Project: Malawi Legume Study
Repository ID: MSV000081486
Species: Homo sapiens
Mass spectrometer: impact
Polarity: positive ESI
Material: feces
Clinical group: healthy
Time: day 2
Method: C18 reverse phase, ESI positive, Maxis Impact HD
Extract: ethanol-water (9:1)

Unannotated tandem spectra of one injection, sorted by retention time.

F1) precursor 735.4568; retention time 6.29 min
123.0088 7
178.0313 7
198.0849 8
198.1046 8
425.1950 9
433.2709 10
438.2970 11
486.3128 9
563.3181 9
586.2801 8
689.4559 18
691.4717 11
692.1725 8
732.3137 8
732.5654 13
733.3801 7
733.5359 8
735.4534 100

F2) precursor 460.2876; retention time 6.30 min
80.9479 6
95.0875 8
97.0299 7
165.0897 100
166.0948 15
176.9948 11
193.1302 8
315.1772 7
339.2194 7
341.2594 7
358.1569 7
370.3520 6
417.2359 25
423.3431 8
439.3099 7
441.3352 7
442.3463 7
460.2827 17

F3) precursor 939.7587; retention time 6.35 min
321.2124 6
339.2221 37
340.2251 8
345.2384 12
357.2337 45
358.2380 8
375.2430 24
376.2488 2
639.3615 2
639.4906 100
640.4926 41
641.4960 10
642.5007 2

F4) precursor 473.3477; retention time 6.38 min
117.0888 5
131.0842 8
176.9890 4
252.9386 4
254.1670 4
313.2657 6
313.2978 6
344.2318 5
345.2485 4
346.2440 5
357.2216 4
375.2504 5
398.0167 5
433.2347 6
448.3470 5
455.2437 4
457.2616 8
473.3462 100

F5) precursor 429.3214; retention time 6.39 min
115.0769 8
126.0921 7
145.1037 5
149.0946 6
160.1140 8
214.7968 5
236.0327 5
254.2213 6
281.1371 5
311.1902 6
345.2247 6
354.1622 8
355.1797 8
357.2409 13
358.2392 7
416.7918 5
427.3671 12
429.3251 100

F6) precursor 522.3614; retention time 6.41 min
104.1067 22
120.0867 12
125.0048 9
151.1506 10
173.0210 11
184.0529 10
184.0741 100
185.0765 13
221.0890 12
321.1867 10
340.2964 10
341.3076 28
417.2650 10
455.2069 12
476.0376 9
479.1834 10
520.3168 13
522.3623 61

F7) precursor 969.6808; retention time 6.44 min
101.0869 11
178.9346 7
237.0799 8
244.1786 8
350.1415 7
381.1606 9
438.2131 7
455.8639 8
494.2551 9
516.3389 11
540.0221 7
639.0272 8
699.4587 7
735.3107 10
860.4545 8
965.7484 8
966.7096 11
969.6710 100

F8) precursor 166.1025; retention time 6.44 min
81.0399 6
84.0455 5
84.9585 12
97.0764 5
124.0868 100
125.0906 9
125.9870 5
132.0493 6
138.9929 6
166.0988 67

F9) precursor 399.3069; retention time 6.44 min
85.0298 45
85.0996 15
154.9416 12
193.0885 12
243.1599 14
245.0698 13
259.1756 13
264.0742 13
299.1662 12
311.1431 15
340.1674 14
341.2653 14
357.1989 12
376.9949 13
383.2858 13
397.1903 23
397.3107 12
399.3086 100

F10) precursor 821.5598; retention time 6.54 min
146.1091 5
184.0717 7
207.9995 5
235.9648 6
355.2572 10
374.2867 4
411.2305 6
413.2708 10
431.2787 8
432.2826 9
490.8993 5
500.6952 7
507.1617 5
566.5500 6
628.6072 4
728.1342 4
765.5779 5
821.5558 100

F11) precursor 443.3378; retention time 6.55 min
84.0432 2
85.0325 4
121.0977 2
145.1038 3
148.9419 3
163.1504 3
165.0931 11
182.9814 3
222.0689 2
232.1019 3
300.2673 7
315.2801 3
320.9748 2
341.2422 3
401.2048 4
440.2623 3
441.2128 3
443.3367 100

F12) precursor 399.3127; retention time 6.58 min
85.0279 11
123.1199 4
184.0754 3
200.1664 2
213.1645 5
226.9412 3
233.0132 3
311.8231 3
317.1806 3
317.2038 3
340.1347 3
341.2842 4
355.1890 3
357.2198 3
378.0131 3
397.2156 3
397.3494 3
399.3108 100

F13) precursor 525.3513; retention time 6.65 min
88.0394 25
104.1135 10
133.0875 28
155.0134 11
184.0755 12
215.1472 10
233.1732 13
260.0512 13
327.2003 26
337.2849 15
339.2896 11
341.3039 29
342.3176 10
353.2446 11
421.2712 13
422.2859 14
508.3083 12
525.3533 100

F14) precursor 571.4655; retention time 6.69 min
88.0454 15
89.0599 57
98.9874 12
133.0857 70
164.0094 27
177.1134 53
213.1600 12
221.1371 29
291.0442 12
297.1861 15
313.2832 15
371.2270 100
372.2348 34
405.7642 14
553.4268 17
555.2998 14
569.8691 12
571.4675 50

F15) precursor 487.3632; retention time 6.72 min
135.1182 2
137.1305 3
219.0744 2
237.9708 2
240.2349 2
251.0984 2
314.9365 2
343.0854 3
362.2397 3
363.2803 2
404.3000 3
426.1965 2
426.2406 2
441.2501 2
443.2620 2
468.2742 2
485.2629 6
487.3638 100

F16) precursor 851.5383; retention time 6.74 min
86.0935 10
87.0422 16
121.0811 8
127.0381 8
248.9583 9
377.2679 12
377.2954 10
439.2238 7
451.1926 8
495.2571 7
498.2583 8
701.4818 7
747.4885 7
805.5428 8
806.5320 20
847.6008 11
849.6016 13
851.5392 100

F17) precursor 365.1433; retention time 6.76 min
90.9823 9
95.0883 6
113.0580 8
149.1102 6
158.9624 11
167.0227 8
197.1208 16
213.1133 7
279.1587 11
318.1677 9
319.1648 10
322.9612 10
324.1129 6
340.1555 11
345.3253 14
349.1816 9
363.3486 14
365.1387 100

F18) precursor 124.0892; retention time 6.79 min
80.0462 1
82.0355 3
83.0579 2
124.0877 100

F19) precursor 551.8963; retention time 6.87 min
81.0310 34
99.0804 34
117.0931 70
175.1333 89
186.1093 37
187.1203 34
193.1624 57
198.9982 37
233.0691 37
236.0648 39
279.2139 42
323.1949 38
337.1098 100
395.2925 41
396.1817 45
494.1621 37
542.6356 36
549.2618 34

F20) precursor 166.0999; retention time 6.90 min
84.9612 10
120.0873 4
124.0884 52
137.0987 3
138.9814 4
152.0537 5
166.1002 100

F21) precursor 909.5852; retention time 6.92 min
87.0437 9
132.0818 8
189.1077 9
264.2756 8
335.9750 11
338.1338 8
397.2344 9
530.3166 8
594.5982 8
615.8862 8
679.9413 8
729.0496 10
808.8358 8
848.4850 9
863.5830 13
864.5875 8
906.6353 10
909.5741 100

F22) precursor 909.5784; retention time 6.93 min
87.0450 9
97.0617 10
115.0755 11
168.0361 9
210.8552 10
293.1628 10
301.1761 9
321.0481 8
447.2832 9
469.2404 10
519.2711 18
630.5576 10
719.1431 12
726.5656 9
905.6302 15
906.6401 23
907.6432 10
909.5818 100

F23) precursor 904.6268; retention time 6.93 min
87.0482 17
118.9772 24
145.0863 36
175.1344 26
289.1563 17
343.1873 21
347.2596 18
349.0468 18
351.1799 18
393.9543 21
471.2755 22
531.2251 25
570.2884 19
571.2623 21
577.3618 24
732.1085 18
863.5630 35
904.6313 100

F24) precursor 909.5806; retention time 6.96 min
87.0486 6
123.0826 4
259.1550 4
311.2368 4
394.8940 5
412.3299 4
473.2859 5
494.2727 5
549.2802 5
629.3966 4
687.0561 5
805.5354 6
852.1254 4
863.5797 13
864.5886 5
905.6133 5
906.6465 9
909.5826 100

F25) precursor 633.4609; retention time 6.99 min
117.0907 7
121.0026 11
164.9169 7
180.1010 9
205.1885 7
223.1404 14
301.1603 7
319.2386 8
337.1029 16
416.2343 10
453.2256 8
455.4411 9
460.2479 7
535.3452 11
575.0546 8
585.4003 8
613.3830 9
633.4616 100

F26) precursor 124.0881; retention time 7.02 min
82.0608 1
83.0608 3
84.0453 1
124.0883 100

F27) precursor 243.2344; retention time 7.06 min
81.0700 10
83.0870 6
85.1008 13
86.0978 10
87.0420 7
89.0571 13
97.0999 13
107.0876 8
108.0773 6
113.0990 6
125.1218 6
140.1112 5
163.1257 6
165.0946 6
187.1690 5
194.0717 6
223.0992 6
243.2329 100

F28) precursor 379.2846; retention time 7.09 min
89.0584 6
112.0332 9
115.0780 8
121.0264 8
133.0868 5
136.9313 5
149.1073 11
184.0742 7
225.0817 8
301.2532 10
323.1341 6
323.1575 7
357.2443 9
359.3447 9
377.2620 6
377.2956 15
377.3286 7
379.2837 100

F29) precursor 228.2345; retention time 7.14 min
79.0548 2
90.9780 14
95.0875 3
121.1043 3
135.0801 2
142.0807 2
145.0060 4
148.0880 2
173.1086 4
220.1703 3
228.2349 100

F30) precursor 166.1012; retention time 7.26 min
81.0466 9
82.0658 3
84.9604 7
107.0117 6
107.0622 8
124.0699 16
124.0874 90
125.0385 5
139.0975 5
148.0892 7
149.0832 5
166.0987 100

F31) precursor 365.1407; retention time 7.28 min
135.1153 8
146.0204 6
199.1116 8
209.0547 5
226.9485 13
261.2551 5
299.1999 6
308.2640 6
313.0818 7
335.9751 8
337.2069 5
348.2132 8
363.1857 16
363.2772 9
365.1398 100

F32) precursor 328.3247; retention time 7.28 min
80.9481 4
97.1029 5
115.1129 3
127.0388 3
137.1346 3
159.1190 3
194.8534 4
207.1253 9
247.1060 3
255.1181 3
269.1599 4
270.9119 3
298.2525 4
301.1852 4
309.1682 3
311.1898 3
311.2941 5
328.3242 100

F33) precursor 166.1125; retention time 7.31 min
84.0460 15
84.9566 5
107.9942 5
124.0889 100
125.0734 20
125.0923 6
134.0730 5
136.1021 7
148.0921 15
156.0294 7

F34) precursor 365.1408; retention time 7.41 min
87.0455 7
123.0434 5
135.0948 6
137.9490 5
139.0748 5
140.0681 5
158.9608 6
205.1263 6
205.1498 7
213.0087 6
214.1353 9
253.0340 7
308.1176 8
329.2061 7
332.2287 4
363.1767 5
363.2118 7
365.1403 100

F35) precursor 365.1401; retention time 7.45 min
86.0554 6
91.8896 8
148.0847 5
179.0673 4
184.0812 5
184.9046 9
225.0981 5
291.1727 8
295.1225 10
309.9139 5
363.1933 12
363.2296 5
363.3036 4
365.1417 100

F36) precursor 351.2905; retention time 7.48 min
90.9793 1
113.8508 2
172.0859 2
177.0868 2
183.2208 2
195.0021 2
208.8991 2
233.1171 2
263.1695 1
297.1680 2
313.3016 1
320.9788 2
333.2361 3
344.2339 2
349.1747 3
349.2449 3
349.2835 2
351.2912 100

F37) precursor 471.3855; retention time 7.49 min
143.0418 3
163.0711 2
187.0420 2
211.0562 3
212.2507 2
223.1127 4
237.0677 2
251.0450 3
283.1370 2
285.2211 3
285.2486 3
307.0760 2
381.1546 2
384.1853 3
447.1692 3
452.3677 2
469.3423 8
471.3826 100

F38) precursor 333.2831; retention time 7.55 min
90.0676 14
102.0593 12
105.0461 7
105.0702 9
149.0614 100
163.1212 10
173.0759 7
175.1115 8
189.1669 12
191.0724 8
213.1160 10
214.8741 9
285.2928 7
291.2450 14
315.1277 8
315.1742 9
331.2131 19
333.2821 25

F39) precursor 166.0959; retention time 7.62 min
107.0613 3
123.0953 5
124.0881 77
125.0745 16
125.1097 3
138.0978 3
148.0861 12
149.0347 4
162.0092 4
163.0170 4
166.0993 100

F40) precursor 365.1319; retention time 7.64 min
163.0385 51
184.8898 38
197.1154 49
206.0796 44
225.1110 56
226.9518 93
228.0276 53
228.9529 40
265.1501 53
293.3055 76
305.2471 44
308.1823 80
347.1681 38
363.3022 100

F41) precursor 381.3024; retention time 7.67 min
109.1030 11
111.0992 5
174.9945 5
184.0743 7
188.0443 3
189.0066 9
207.0709 4
274.8900 3
289.1128 4
335.0309 3
338.3301 3
339.2351 3
340.1899 5
341.1721 4
343.3001 3
357.1946 6
379.4023 4
381.3020 100

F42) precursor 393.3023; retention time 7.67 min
127.1165 4
143.0708 7
161.0741 6
169.0835 5
177.1198 6
184.0720 5
217.1121 4
246.0977 3
265.1095 6
278.1586 4
311.1564 4
323.9815 6
327.2321 5
351.0580 4
377.3374 5
391.3284 5
391.3701 4
393.3037 100

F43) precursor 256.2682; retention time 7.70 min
83.0840 5
84.0833 10
97.0991 5
117.0886 4
153.1309 4
156.9720 6
158.9598 3
161.0834 5
169.0938 6
173.0703 3
179.0726 5
213.0724 5
217.1385 3
225.2335 4
232.7559 5
256.2661 100

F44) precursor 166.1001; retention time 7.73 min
83.0627 10
86.0462 6
95.0600 5
107.0636 14
123.0955 5
124.0881 48
125.0704 8
125.0915 5
150.0695 3
166.0995 100

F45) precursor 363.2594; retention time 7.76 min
89.0657 33
99.1212 74
100.1230 53
123.0883 61
149.0262 70
164.0807 44
194.0556 32
195.1087 35
205.0672 39
226.9509 100
263.2113 40
303.1158 35
307.1200 37
318.8558 74
321.1564 35
336.8688 37
361.1501 42
363.2606 47

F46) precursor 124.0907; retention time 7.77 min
83.0625 2
107.0633 1
124.0885 100

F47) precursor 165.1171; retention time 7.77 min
81.0463 14
99.8628 8
120.1017 7
123.0943 16
124.0583 6
124.0880 100
148.1145 7
149.0248 5
165.1174 67

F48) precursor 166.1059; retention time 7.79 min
80.9473 4
83.0627 3
84.0468 3
107.0574 7
111.0848 3
122.0706 4
124.0599 5
124.0885 100
125.0915 11
125.9896 3
142.9806 4
147.1127 3
148.0907 5

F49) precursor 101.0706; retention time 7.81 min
100.0789 11
100.1140 20
101.0394 5
101.0716 100
101.1084 8

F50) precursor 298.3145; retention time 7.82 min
80.9490 4
95.0892 8
184.8933 5
194.0138 4
211.0810 6
230.0857 6
230.9844 5
241.1052 5
254.1380 7
256.2657 9
257.2662 5
267.1531 7
279.2412 15
280.3123 7
281.2581 4
283.2819 8
296.1191 5
298.3163 100

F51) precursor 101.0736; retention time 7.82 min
83.0695 6
83.0835 5
101.0727 100

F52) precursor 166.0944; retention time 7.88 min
84.0485 5
107.0605 9
123.8655 4
124.0870 100
125.0792 5
126.0814 6
142.0105 7
148.0904 11

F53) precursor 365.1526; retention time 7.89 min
82.9451 50
90.9756 100
108.9620 40
121.0977 38
149.0234 52
158.9630 81
201.1321 60
226.9543 56
243.0979 71
252.0348 44
252.2770 31
296.0125 73
349.3264 38
350.2302 38
363.1335 48
363.1786 54

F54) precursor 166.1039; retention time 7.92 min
81.0434 6
83.0620 5
107.0636 3
108.0060 3
124.0894 100
125.0890 13
126.0870 4
126.1118 5
138.0970 5
148.0876 16
150.0679 4
166.1007 91

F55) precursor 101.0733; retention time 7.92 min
89.0028 7
101.0711 100

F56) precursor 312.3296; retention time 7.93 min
88.0771 2
116.1054 2
119.1448 2
149.0623 15
151.0630 2
168.0402 2
184.8883 2
205.1003 1
222.1205 2
228.2353 1
230.1278 2
242.8487 2
270.2865 5
271.0546 2
271.9363 2
294.1902 1
310.0501 2
312.3296 100

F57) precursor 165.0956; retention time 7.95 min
80.9471 7
119.9728 5
122.0753 6
123.0834 9
124.0512 10
124.0889 100
125.0830 12
137.0987 7
148.0852 20
149.0735 6

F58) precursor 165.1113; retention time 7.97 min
123.0856 6
124.0896 100
125.0767 5
134.0729 5
147.0616 8
147.0887 4
148.0891 17
149.0720 5

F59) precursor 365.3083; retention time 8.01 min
90.9795 30
162.9086 27
184.8871 21
205.0830 20
207.1214 17
209.8803 20
220.8583 21
221.0599 21
262.9373 23
273.1440 18
304.1937 21
321.1212 33
363.0104 17
363.2284 25
363.2622 26
365.3134 100

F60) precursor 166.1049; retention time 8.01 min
81.0439 4
83.0625 4
120.0828 4
124.0890 100
125.0720 10
125.0925 10
125.9852 5
126.1336 4
139.0478 3
148.0857 5
149.0903 5
150.0631 4

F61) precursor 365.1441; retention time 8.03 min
80.9457 3
126.0334 4
133.0865 3
163.0855 5
179.1079 3
184.8881 3
226.9589 3
237.2197 6
252.8811 7
275.1232 3
281.1020 3
293.1729 3
310.0965 3
321.1173 3
363.1364 3
363.2639 4
363.3080 8
365.1426 100

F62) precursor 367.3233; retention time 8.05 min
123.0426 7
124.0478 3
135.0828 3
147.0561 3
162.1358 4
201.1157 3
223.0297 4
247.0781 4
281.1384 3
299.1515 4
324.1504 4
327.2209 4
328.1448 4
352.0118 4
359.2257 3
365.1443 77
365.2211 5
367.3257 100

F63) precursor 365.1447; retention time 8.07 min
80.9441 3
82.9439 4
90.9796 6
97.0596 4
151.1013 4
170.0443 4
184.8913 4
226.0316 3
226.9486 6
230.9830 3
291.1551 3
316.9747 3
321.9278 4
347.3156 3
361.7696 3
362.3138 3
363.1994 4
365.1414 100

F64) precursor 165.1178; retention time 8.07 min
83.0236 8
83.0624 4
107.0611 14
118.9673 4
124.0883 100
125.0763 9
128.0197 4
140.9742 6
148.0892 13
165.1148 50

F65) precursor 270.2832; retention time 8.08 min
86.1058 3
87.9786 2
95.0873 4
111.1162 3
135.0024 3
149.0714 2
181.0843 2
211.0552 2
225.2279 3
230.1452 5
231.1418 2
235.2099 2
251.0661 3
251.2018 3
264.9963 2
270.2832 100

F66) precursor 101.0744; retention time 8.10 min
78.0600 6
83.0655 6
83.0865 4
101.0730 100

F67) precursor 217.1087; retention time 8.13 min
87.0195 10
94.0299 11
130.0539 5
133.0770 8
137.0477 9
153.9304 5
176.9491 5
201.0794 11
217.1079 100

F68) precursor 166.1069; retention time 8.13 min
83.0580 3
84.0447 7
85.0418 4
93.0715 2
95.0494 4
108.0540 3
123.0845 4
124.0621 3
124.0890 100
125.0768 7
148.0869 4
149.0705 3
164.0833 3

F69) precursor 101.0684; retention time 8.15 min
100.0704 13
100.0891 5
100.1130 34
101.0724 100

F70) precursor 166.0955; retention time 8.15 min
81.0434 10
85.0400 2
91.0551 4
107.0602 10
109.0332 4
110.0699 3
119.0629 5
121.0656 4
123.0935 6
124.0883 100
125.0728 10
125.0898 14
126.1571 2
147.0969 3
150.0591 4

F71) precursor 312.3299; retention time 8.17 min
82.9393 6
95.0872 8
137.0602 8
139.0768 6
141.0970 11
149.0595 34
175.1098 7
178.9759 8
225.1248 7
249.1530 7
254.8819 7
257.2331 7
270.2075 9
270.2838 25
293.1812 6
295.1926 6
310.1580 6
312.3273 100

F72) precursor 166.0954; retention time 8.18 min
82.0262 4
83.0612 7
98.0121 3
107.0598 4
122.0753 4
123.0937 3
123.9382 4
124.0638 7
124.0888 100
125.0876 9
125.9902 4
126.0792 5
148.0904 10

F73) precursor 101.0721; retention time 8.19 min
83.0875 5
97.0995 7
101.0726 100

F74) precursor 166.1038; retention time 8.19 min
84.0469 3
106.0609 3
123.0944 3
124.0253 6
124.0889 72
125.0848 19
138.1068 3
146.1030 5
148.0635 4
148.0953 7
150.0581 4
166.1005 100
